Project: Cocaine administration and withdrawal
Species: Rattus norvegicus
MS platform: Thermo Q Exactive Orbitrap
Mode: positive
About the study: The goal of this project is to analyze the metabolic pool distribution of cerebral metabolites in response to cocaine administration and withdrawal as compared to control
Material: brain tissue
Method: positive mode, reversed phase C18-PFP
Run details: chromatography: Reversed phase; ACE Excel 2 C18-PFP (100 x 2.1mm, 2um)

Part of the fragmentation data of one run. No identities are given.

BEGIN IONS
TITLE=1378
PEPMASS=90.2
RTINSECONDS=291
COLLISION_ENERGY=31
72.1 100
62.1 52
61.4 34
60.2 4
58.2 4
END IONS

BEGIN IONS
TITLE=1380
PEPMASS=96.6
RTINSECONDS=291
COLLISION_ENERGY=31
69.1 100
55.1 86
79.1 51
67.1 24
80.4 23
END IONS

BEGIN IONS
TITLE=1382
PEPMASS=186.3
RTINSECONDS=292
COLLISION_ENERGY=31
71.1 100
169.0 73
57.2 71
85.2 58
167.1 34
110.1 30
168.3 30
123.2 17
151.1 9
170.1 8
154.1 7
140.2 7
155.1 7
149.2 6
153.1 6
139.3 6
158.2 5
157.2 5
125.0 5
98.6 4
99.2 4
143.1 4
END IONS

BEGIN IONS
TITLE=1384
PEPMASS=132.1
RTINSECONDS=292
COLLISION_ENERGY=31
86.1 100
END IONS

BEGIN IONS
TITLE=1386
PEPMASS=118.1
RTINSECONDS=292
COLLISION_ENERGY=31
72.1 100
END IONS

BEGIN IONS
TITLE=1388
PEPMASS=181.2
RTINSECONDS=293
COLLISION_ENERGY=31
134.1 100
133.1 56
135.1 26
149.0 6
163.1 5
162.0 4
END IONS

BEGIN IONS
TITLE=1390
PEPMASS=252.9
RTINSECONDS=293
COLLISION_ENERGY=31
221.0 100
161.1 63
189.1 53
235.2 40
133.2 24
239.0 24
147.2 21
234.1 17
225.1 12
207.1 11
224.0 10
223.0 9
180.0 9
127.1 7
238.4 7
193.2 7
206.1 6
179.1 5
202.1 4
END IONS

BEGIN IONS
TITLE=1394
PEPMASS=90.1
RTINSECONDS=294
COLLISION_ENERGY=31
72.1 100
62.0 61
61.4 22
END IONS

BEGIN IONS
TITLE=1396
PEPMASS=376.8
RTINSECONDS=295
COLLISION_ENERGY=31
345.1 100
362.7 53
344.2 31
361.6 19
359.3 14
358.4 13
233.1 9
343.4 8
360.5 7
330.1 6
332.1 5
209.2 5
333.2 5
357.4 4
347.2 4
349.1 4
376.8 4
END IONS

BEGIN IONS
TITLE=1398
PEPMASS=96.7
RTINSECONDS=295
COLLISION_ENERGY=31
55.1 100
69.2 64
79.1 47
68.5 20
END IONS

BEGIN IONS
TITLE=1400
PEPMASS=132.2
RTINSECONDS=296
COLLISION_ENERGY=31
86.1 100
END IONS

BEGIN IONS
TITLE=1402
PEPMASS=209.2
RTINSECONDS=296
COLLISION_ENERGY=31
194.1 100
209.2 65
195.2 11
END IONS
